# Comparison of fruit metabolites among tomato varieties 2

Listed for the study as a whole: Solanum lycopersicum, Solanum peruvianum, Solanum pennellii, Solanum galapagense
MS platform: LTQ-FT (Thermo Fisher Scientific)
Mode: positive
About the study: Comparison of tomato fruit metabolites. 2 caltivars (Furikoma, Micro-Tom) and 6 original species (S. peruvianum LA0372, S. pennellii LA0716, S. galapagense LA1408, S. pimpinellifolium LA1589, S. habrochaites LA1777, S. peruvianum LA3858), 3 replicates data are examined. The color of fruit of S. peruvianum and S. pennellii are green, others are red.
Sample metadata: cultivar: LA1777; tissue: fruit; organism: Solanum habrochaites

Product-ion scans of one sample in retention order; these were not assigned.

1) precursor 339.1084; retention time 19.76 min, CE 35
147.0868  10000
119.0673  273

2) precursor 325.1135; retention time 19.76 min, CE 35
316.0565  627
308.2517  204
307.3242  479
289.0832  522
288.3235  247
287.0184  1137
282.0339  661
270.8537  570
269.1611  10000
268.1452  8154
253.1129  258
243.8603  293
212.1069  564
163.0508  2075
145.1186  974
126.9802  374

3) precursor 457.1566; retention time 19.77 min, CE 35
443.3644  1843
440.2935  2939
439.2025  9077
426.0081  1081
425.1435  2115
422.5098  1262
421.4881  1403
416.3205  1833
413.1920  10000
411.0487  1190
392.9789  1098
331.1646  1390
325.0670  5386
324.1821  2629
295.2637  1453
265.8416  1323
161.0679  1665
144.9419  1118

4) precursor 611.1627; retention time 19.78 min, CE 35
593.1938  450
579.3679  795
578.2507  3040
450.2774  1732
449.2178  10000
448.2531  4006
437.1691  1226
436.2135  586
399.3622  1232
398.2839  9194
397.2657  4155
369.1892  905
368.1858  583
366.2559  1249
365.2645  453
236.1955  615
196.2212  529
195.1126  1355

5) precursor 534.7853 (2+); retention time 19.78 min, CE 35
595.5569  236
594.3522  1049
525.6350  278
518.3192  859
517.1376  5293
516.1628  1857
503.3102  684
502.2814  764
497.7051  253
438.7487  415
372.1368  1240
370.9128  317
354.1645  1007
287.2408  1388
286.0785  10000
268.2848  255
267.2947  242
210.2647  293

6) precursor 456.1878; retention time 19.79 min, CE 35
439.3283  376
438.1462  10000
424.1664  604
420.1133  1389
366.1212  1023
336.2255  963
325.2158  295
324.1275  2365
314.0585  292
306.1943  1959
300.2824  254
294.1626  1855
288.1995  399
276.0648  910
258.2681  440
204.1818  4438
186.2098  671
158.1734  348

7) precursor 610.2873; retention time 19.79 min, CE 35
593.1959  333
592.3008  608
578.2007  3848
449.1827  9092
448.1401  4573
437.1404  986
436.1235  729
435.2315  333
398.2160  10000
397.1859  4238
369.1796  936
368.2071  450
366.2747  1311
365.2994  637
237.1893  468
236.2711  596
196.1632  587
195.0913  1484

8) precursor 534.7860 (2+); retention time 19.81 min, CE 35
594.4349  1004
525.7252  630
518.3447  325
517.2213  4541
516.0887  4023
502.3753  646
499.1675  337
485.4303  466
444.2922  430
372.1322  2974
370.9670  704
354.1564  1608
287.1655  2305
286.1088  10000
268.3199  414
210.0880  936
209.2852  386
191.0686  415

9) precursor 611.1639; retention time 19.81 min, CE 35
593.2200  632
592.2535  523
579.3488  665
578.2356  3428
450.1885  1707
449.2167  10000
448.2054  4346
437.1664  1389
436.3282  717
399.2209  1538
398.2358  9985
397.2523  4246
369.2504  1082
368.2394  618
366.2206  1140
236.1881  568
196.2040  547
195.1012  1174

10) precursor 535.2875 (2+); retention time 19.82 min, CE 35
736.6429  2546
595.4672  4873
518.1517  3582
517.1411  10000
503.7855  1209
503.1323  1534
499.2962  1661
480.8339  2089
456.3459  2380
453.7114  1359
439.0945  4846
382.7861  1665
373.1235  6445
372.3860  2184
355.1805  4932
287.1147  8262
286.1362  6738
211.2480  1227

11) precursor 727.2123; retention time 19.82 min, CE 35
709.2536  885
708.4851  700
618.8093  356
594.9284  2659
580.8474  1483
566.3990  221
529.3509  278
448.9755  1930
433.0253  361
419.1156  858
329.1076  619
287.0726  10000

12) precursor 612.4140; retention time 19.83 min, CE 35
594.1840  535
580.3407  1240
451.2147  1864
450.0358  10000
448.4374  273
439.3021  281
432.1994  413
430.1660  1272
400.2800  1436
399.2623  1195
398.2510  1305
397.1947  368
368.1237  252
288.1327  2837
287.0896  2377
268.2384  1930
250.1029  268
195.2104  273

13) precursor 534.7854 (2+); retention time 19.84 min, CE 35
594.4195  711
525.8080  335
517.1166  2130
516.0322  9502
502.0469  659
463.5340  245
438.8463  297
372.1936  10000
371.1932  1849
370.2364  300
354.2110  4744
294.9344  324
287.1627  657
286.0985  4268
210.2516  1235
209.2385  1182
192.1557  354
191.1232  545

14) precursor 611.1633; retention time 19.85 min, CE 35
592.2281  510
579.1871  881
578.2576  3025
450.2299  1591
449.1998  10000
448.2546  4182
437.1534  1290
436.2100  673
399.2643  1589
398.2623  9893
397.2518  4141
369.2458  969
368.2682  588
366.2592  1333
365.2447  602
236.1846  614
196.0974  743
195.0939  1332

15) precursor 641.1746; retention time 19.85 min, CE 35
623.1496  994
613.3321  1458
609.2472  433
597.0637  257
479.0443  4683
461.1975  744
429.3357  1290
397.0975  367
383.0860  341
359.0800  613
333.1072  476
317.1806  10000

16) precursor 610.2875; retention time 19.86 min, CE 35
593.3340  553
592.2783  872
578.2169  3845
566.1575  307
449.2638  8984
448.3658  5005
437.2665  1333
436.2120  804
398.2800  10000
397.2372  4963
369.2741  742
368.1534  772
366.1577  1217
365.1996  592
237.2854  342
236.2120  572
196.1830  551
195.1652  1265

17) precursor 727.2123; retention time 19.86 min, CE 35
710.7979  307
709.3859  1353
708.6660  648
636.4462  442
621.8442  457
594.8609  1439
581.2003  313
565.1860  453
564.5655  574
545.1690  450
448.9901  927
436.7345  327
432.8319  657
418.9265  362
329.0276  360
299.2122  428
287.1418  10000
278.9532  326

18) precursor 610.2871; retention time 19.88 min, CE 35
593.1843  406
592.3096  681
578.3029  3652
449.1905  9600
448.2178  4944
437.1862  1087
436.2058  803
398.2701  10000
397.2601  4648
380.1341  341
369.2541  1362
368.1354  600
366.2266  1379
365.2001  833
237.1948  388
236.2412  523
196.0826  452
195.0887  1381

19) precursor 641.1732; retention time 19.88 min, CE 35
623.1434  1873
614.4102  279
613.1826  2377
609.3367  859
597.0793  801
545.3520  222
479.1022  4070
466.3196  356
461.1352  544
448.1967  813
429.2566  3013
397.3500  927
383.1796  280
359.0446  698
333.1347  338
317.0666  10000
292.1957  236
260.2735  448

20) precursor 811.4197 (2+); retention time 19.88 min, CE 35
1222.5430  863
1166.4913  668
1165.5459  2312
1164.5457  840
1066.4440  884
1065.4203  458
802.1502  558
794.0805  922
793.2961  767
788.5043  3005
737.5057  4219
736.7691  10000
728.0511  602
723.4821  679
722.7766  1337
680.9724  1791
680.2416  5601
666.2070  1560

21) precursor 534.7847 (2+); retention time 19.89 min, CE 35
594.1465  982
576.5036  334
517.1653  293
516.1109  2947
432.1342  320
373.1699  276
372.0184  10000
370.0803  592
354.1524  2167

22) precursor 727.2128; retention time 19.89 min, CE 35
714.1122  961
709.4962  2910
708.7252  7104
691.4286  1039
683.2740  1120
656.9627  820
645.3400  2588
631.0872  1808
621.9662  1857
606.9720  1617
595.0735  1425
545.0076  2417
512.6761  929
511.2523  848
473.0450  886
449.0781  1923
413.3110  1571
287.2040  10000

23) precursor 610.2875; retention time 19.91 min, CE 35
593.2204  354
592.3058  927
578.2540  4167
449.1932  10000
448.2073  4441
437.2123  1254
436.2228  797
435.3758  292
398.2049  9824
397.3123  5107
369.1378  1013
368.1572  647
366.2633  1525
365.2252  742
337.2958  389
236.1439  646
196.1187  577
195.0663  1444

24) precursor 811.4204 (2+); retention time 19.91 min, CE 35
1222.5261  919
1166.5088  728
1165.5664  1906
1164.6144  1227
1066.4375  578
793.9743  685
793.2568  594
788.4923  2539
737.5803  3430
736.7501  10000
728.5596  507
727.6846  401
723.4780  493
722.7371  1364
680.9316  1489
680.2050  4819
666.9758  455
666.2354  1478

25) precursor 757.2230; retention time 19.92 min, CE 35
739.4961  2194
738.5546  3560
724.3377  459
624.9737  1349
610.8590  1288
594.5197  486
592.7424  547
562.3690  1649
544.4009  425
535.4761  559
491.1064  584
479.1026  2058
462.7532  420
448.9949  1438
323.2732  634
317.2087  10000
293.2502  817
252.0490  757

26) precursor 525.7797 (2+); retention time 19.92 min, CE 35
781.1998  1730
508.2299  5444
507.2563  5488
493.5336  2032
468.2060  3521
450.2736  2394
435.6020  2001
363.3410  3271
294.2773  3706
291.2132  2218
289.2831  2708
237.3541  2101
234.2837  1957
232.0451  10000
220.0977  2103
219.2024  5947
214.2218  2002
192.0711  3103

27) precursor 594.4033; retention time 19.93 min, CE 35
576.4022  10000
412.1827  225
255.1725  407

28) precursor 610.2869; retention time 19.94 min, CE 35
592.4318  774
578.3775  3950
449.1765  9189
448.1815  4756
437.2085  1416
436.1547  491
435.2719  506
398.1727  10000
397.2180  4294
381.2567  414
369.2138  1209
367.9329  583
366.3374  1423
365.2488  486
337.1722  371
236.1376  585
196.1280  747
195.0389  1483

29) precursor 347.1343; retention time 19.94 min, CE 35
329.1766  2347
311.1019  2439
310.3814  592
293.2002  385
292.2455  235
283.1006  280
255.0573  1048
233.0136  1114
215.1374  4700
213.2169  3660
197.1166  920
187.1782  1220
171.1311  10000
169.1141  919
159.1027  871
141.1570  574
113.1104  259

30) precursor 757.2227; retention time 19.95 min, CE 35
740.4178  2162
739.4159  3635
738.4272  4331
624.9157  1995
611.0726  2172
595.2070  2352
562.2350  2522
561.3482  2219
535.2930  1893
449.2442  1268
432.4617  1611
324.1977  2196
323.2112  2157
317.0709  10000
293.2182  2401
255.1942  1281
253.2372  2238
252.2811  2451

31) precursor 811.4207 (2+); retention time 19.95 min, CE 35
1222.5281  548
1166.4550  439
1165.4775  1393
1164.4775  612
1066.4119  704
802.1465  336
793.6553  825
789.0983  616
788.2778  1259
737.8592  553
736.9185  10000
728.5386  322
723.3732  440
722.7485  542
681.0341  1149
680.2189  4080
666.9994  374
666.1660  1001

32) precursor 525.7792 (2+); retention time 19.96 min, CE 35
508.1418  4170
507.3021  4912
494.3911  1641
468.1740  3638
363.4992  3813
294.2547  6519
291.2541  3557
289.2406  4734
277.2811  3430
275.3054  1509
237.0991  3733
234.2510  3091
233.0295  2480
232.1851  10000
220.1019  2386
219.1949  5474
204.2879  2091
192.2405  3352

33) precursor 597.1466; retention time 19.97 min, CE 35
578.3751  245
464.9907  1906
434.9418  943
303.1227  10000

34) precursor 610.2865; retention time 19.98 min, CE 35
593.1906  538
592.3225  1870
578.1819  3770
449.2922  10000
448.2125  4788
437.1952  1337
436.2189  677
435.3257  358
398.2164  9121
397.2592  4556
381.1025  286
369.1621  1077
368.3125  580
366.2690  1552
365.2410  519
236.1423  650
196.1555  398
195.0296  1346

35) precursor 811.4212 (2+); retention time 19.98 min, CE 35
1222.5437  693
1221.5320  298
1166.5549  533
1165.5536  1506
1164.6110  929
1066.4558  551
995.4717  388
802.1155  357
793.5843  613
788.5135  1819
737.8542  399
736.9243  10000
728.4597  414
722.7742  1091
680.5180  4351
679.9172  1289
667.0385  333
666.2369  1092

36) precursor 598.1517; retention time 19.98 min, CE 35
586.5613  370
580.3747  1902
579.5696  682
566.2869  605
561.9425  396
554.3144  534
527.2752  640
507.5456  374
501.3087  914
466.1150  3167
465.1747  593
436.1369  1697
435.3636  1586
350.3263  404
346.0800  473
332.3602  333
304.0854  10000
303.1312  7983

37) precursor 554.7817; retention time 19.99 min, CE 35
545.1234  4114
538.3511  5693
537.1558  5400
536.0964  10000
529.7608  2505
523.1375  6553
517.6937  3162
492.8495  2013
489.7340  1670
467.3475  1980
464.1313  1776
426.2419  3792
407.2512  2487
392.1669  3914
382.9261  2573
378.1825  1710
368.1040  2529
177.1015  1666

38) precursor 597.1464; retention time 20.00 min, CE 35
464.9648  1471
434.9828  1263
303.1085  10000

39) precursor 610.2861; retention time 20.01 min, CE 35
593.2864  407
592.3370  3835
578.1884  4111
449.2507  9897
448.2238  5498
437.2483  1653
436.1967  634
398.2552  10000
397.2441  4736
369.2094  838
368.1865  717
366.2496  1752
365.2805  598
237.2510  674
236.2521  845
196.1795  599
195.1096  1653
174.1838  341

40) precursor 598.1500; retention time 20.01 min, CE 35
581.2924  463
580.2721  2306
579.5044  1080
566.4201  646
554.3804  477
552.2056  898
477.9578  542
466.0561  4097
464.7858  1009
448.1589  462
436.1298  4199
435.3489  2148
418.2808  536
406.4057  561
385.3132  423
350.4268  431
304.0703  10000
303.0765  7300

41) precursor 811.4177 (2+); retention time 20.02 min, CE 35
1222.4351  805
1166.4731  669
1165.5144  1782
1164.5063  581
1066.4270  659
1065.3137  465
995.4352  468
802.4949  316
793.6194  1407
788.5059  2341
737.4742  3853
736.7635  10000
728.0557  636
722.9325  1616
680.9473  1572
680.1906  5293
666.9121  464
666.1572  1216

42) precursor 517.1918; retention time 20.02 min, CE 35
508.6686  3374
507.7646  1534
500.8779  2472
498.8642  10000
484.7540  2394
479.2540  2866
470.7805  3306
463.0953  1620
457.0224  2252
441.3022  1538
427.0111  1926
399.2214  1494
334.8765  4929
317.0322  1708
303.0161  1779
299.0286  3369
232.9496  2299
172.9900  1656

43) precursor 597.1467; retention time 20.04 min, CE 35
464.9835  1372
435.1861  2546
434.5049  201
303.0631  10000

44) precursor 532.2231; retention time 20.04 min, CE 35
514.1001  246
370.1217  10000

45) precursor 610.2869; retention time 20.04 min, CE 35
592.3376  2170
578.3680  3884
449.2640  9717
448.1988  4373
437.1624  901
436.1550  511
435.2501  259
398.2220  10000
397.1985  4084
369.2216  937
368.1628  537
366.2569  1238
365.4044  620
337.0682  324
237.2800  380
236.1453  722
196.1875  671
195.0795  1787

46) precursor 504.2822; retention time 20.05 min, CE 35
486.3702  289
468.2599  255
460.3428  10000
418.2837  1865
318.0654  715
298.2764  506
274.2190  821
256.3239  8730
238.2062  473
186.9810  385

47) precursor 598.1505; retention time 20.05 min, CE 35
583.3095  333
580.4497  734
579.6013  887
571.9361  284
566.1949  308
562.4631  314
516.7194  346
508.2927  408
466.0599  2629
464.9141  748
436.1422  6001
435.2794  6733
418.2250  786
400.1194  324
385.2556  466
346.0117  357
304.1797  10000
303.1652  8511

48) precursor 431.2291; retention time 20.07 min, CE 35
422.0424  5942
413.0129  10000
409.3880  1925
407.9627  1560
400.3120  1758
395.3121  2203
387.1329  2559
383.8571  4365
375.9365  2491
371.1575  2388
325.3077  1531
314.0115  2471
283.9897  3748
273.2104  1451
270.9634  1604
268.1521  6138
180.9077  3286
135.1215  2134

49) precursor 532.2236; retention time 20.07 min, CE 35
514.1195  242
370.0861  10000
281.0396  211

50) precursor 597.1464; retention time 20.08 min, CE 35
579.4442  1262
578.3582  5513
465.0124  1034
435.1094  10000
417.0500  403
399.1583  352
345.0999  358
303.1765  8779

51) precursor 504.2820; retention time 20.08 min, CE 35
486.0886  244
460.2403  8633
424.3848  354
418.3612  1422
318.0834  405
298.2386  262
274.1690  705
256.2810  10000
187.1080  312
169.1680  532
150.9972  220

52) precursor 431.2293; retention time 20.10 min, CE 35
415.2849  2111
413.7851  2356
413.1286  3882
412.1640  2319
411.4250  1876
404.2345  1243
400.8979  1293
377.2048  1984
375.0324  5859
367.0838  2573
357.2541  5024
343.0380  3037
313.1775  2163
299.9619  1776
269.2057  10000
251.1783  6836
233.0744  1720
163.1395  2144

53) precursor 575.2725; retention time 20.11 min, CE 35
566.2545  443
558.3556  3035
557.1546  10000
551.7682  1055
544.7208  496
543.3275  1831
542.5169  736
529.3456  566
486.3806  482
482.3477  480
446.3248  646
414.2989  471
413.3728  698
395.0247  445
375.7719  544
367.2581  486
317.9023  468
255.1815  916

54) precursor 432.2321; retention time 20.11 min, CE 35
415.3385  1061
414.3471  10000
413.1931  266
388.3152  225
371.0367  247
233.1089  221

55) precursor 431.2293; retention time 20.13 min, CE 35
423.0529  919
422.3988  1239
412.8850  2905
395.1068  1181
387.1115  520
386.2059  1137
384.9828  721
350.3295  706
331.3128  493
327.1732  631
321.8437  475
269.1827  1076
268.2413  884
250.8235  2158
233.1541  10000
215.1857  938
180.9771  486
159.1645  574

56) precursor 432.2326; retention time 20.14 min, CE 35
415.1688  415
414.2925  10000
395.9730  263
273.2975  773
252.0021  964
250.7369  473
234.1822  1650
233.2649  858
160.1770  226

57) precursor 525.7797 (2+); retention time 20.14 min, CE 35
764.5881  1460
721.3846  1583
553.9197  1392
517.4699  1683
509.3649  3850
508.3364  3721
507.2298  10000
489.1572  1575
462.1475  2196
437.4284  1423
436.3227  1467
434.7674  2844
428.3599  1479
416.9627  1849
399.7767  1409
396.9136  1660
325.8834  2361
277.3189  2266

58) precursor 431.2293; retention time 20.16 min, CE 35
423.3534  6079
414.0962  2529
413.2644  9570
403.2593  1588
399.3062  1815
388.3083  3853
384.6848  1298
343.2062  1017
321.9733  3521
311.2640  3762
285.1276  1620
271.2479  5278
256.9781  1355
239.0557  2527
233.1909  10000
229.2838  1033
186.1588  2522
162.8860  2197

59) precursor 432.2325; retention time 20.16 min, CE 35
415.3401  526
414.3937  10000
411.1456  210
397.9414  368
386.2670  211
319.7752  218
303.1448  561
301.1905  215
298.8977  256
275.2200  310
269.8988  259
253.2596  493
227.1341  398
225.2772  476
160.0404  353
156.9049  281

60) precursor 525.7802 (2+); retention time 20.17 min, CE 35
896.3796  1725
516.5615  2620
512.4688  2925
508.3399  10000
507.0479  8921
503.8250  1678
482.2473  2166
467.4327  1488
455.9186  2064
444.2287  1942
438.4827  4180
434.9711  1484
421.3141  2174
411.2527  1522
362.5001  2251
316.1592  1505
310.8894  2620
191.6708  1669

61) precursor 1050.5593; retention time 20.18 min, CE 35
1032.4302  6401
918.4784  449
756.4879  287
594.3513  4321
576.4791  400
435.2340  1067
432.3082  10000
414.2680  3726

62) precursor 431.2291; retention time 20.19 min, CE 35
413.3633  9746
403.3398  3052
395.0363  3030
391.1061  4448
390.1040  2971
375.9768  5229
373.6732  2712
358.9292  2983
350.6740  4153
302.1835  10000
272.1771  5205
269.0664  2805
263.2823  3809
233.1021  7119
218.2609  4116
216.9657  3945
214.9087  3223
207.1676  2424

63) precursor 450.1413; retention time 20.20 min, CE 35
432.0407  671
268.0508  10000
250.0726  3125

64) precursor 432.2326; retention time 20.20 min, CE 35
414.9771  839
414.3000  3196
411.1805  295
397.1624  479
357.0437  303
344.9356  431
335.7511  414
303.2938  629
273.2301  10000
268.2416  2153
264.0800  220
255.2642  2927
234.2831  206
216.2336  389
188.9779  454
161.1767  611
146.9960  316
135.1805  454

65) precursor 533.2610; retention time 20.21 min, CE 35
524.8887  1835
516.0790  925
515.1224  5063
514.3701  1523
497.6503  1504
488.8555  966
480.4446  1268
455.1018  911
433.4547  1835
407.4221  867
371.1292  10000
370.2938  9199
353.3620  1108
352.6562  1267
272.1325  798
267.1723  920
209.0683  4226
191.0327  2861

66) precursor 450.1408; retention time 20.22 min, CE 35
432.1987  591
268.1003  10000
250.1225  2776
232.0891  202

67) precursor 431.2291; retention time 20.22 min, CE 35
422.2339  797
413.2039  10000
396.7587  1313
395.1132  1376
387.1413  4153
385.2816  3276
371.1716  824
369.2238  1364
350.9576  2534
344.2736  831
343.0353  1160
335.7295  1931
279.2153  1292
272.1103  927
271.2410  908
255.0773  1477
163.2008  1097
134.8830  1038

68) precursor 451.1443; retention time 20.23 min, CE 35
433.2029  1225
269.0897  10000
268.0869  6958
251.1593  2888
250.0810  2025

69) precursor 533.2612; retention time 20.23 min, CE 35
515.9544  1039
515.1819  3696
514.5729  1223
497.5820  1689
489.3229  502
487.1301  608
478.5643  681
466.4023  798
455.0364  1512
451.4757  998
443.1871  639
371.0985  10000
370.2850  3303
364.9722  485
352.8921  979
340.9856  1073
323.2247  464
208.9750  3276

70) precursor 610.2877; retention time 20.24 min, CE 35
593.3973  609
592.2684  1250
578.1667  3716
539.2151  1449
449.2212  10000
448.1909  5156
437.2117  1295
436.1592  855
398.2602  9575
397.2487  5181
369.2396  977
368.1853  695
366.2372  1223
365.1440  731
237.1689  497
236.1278  693
196.1387  753
195.0851  1510

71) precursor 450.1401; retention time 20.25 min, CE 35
432.0621  644
268.0890  10000
250.0629  2756

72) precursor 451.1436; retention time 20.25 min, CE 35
433.1475  1398
269.1211  10000
268.0589  7197
251.1627  2908
250.0713  2262

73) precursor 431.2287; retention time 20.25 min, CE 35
413.2577  10000
404.2383  1307
402.9159  1420
395.3505  2666
387.0813  2024
367.0746  944
349.4125  2430
343.1016  2478
310.9307  898
285.2826  1284
279.2631  1285
268.1105  1940
257.2183  913
255.0106  4324
251.9666  1481
237.2467  1212
163.1059  4712
124.0690  920

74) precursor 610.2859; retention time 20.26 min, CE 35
593.2435  641
592.3137  1401
578.3274  3042
539.3370  1709
449.2319  10000
448.2507  5449
437.2573  1176
436.1802  717
398.2645  9863
397.2632  4824
369.2493  1301
368.2048  492
366.2239  1132
365.2638  703
237.2466  459
236.2226  832
196.1551  581
195.0979  1552
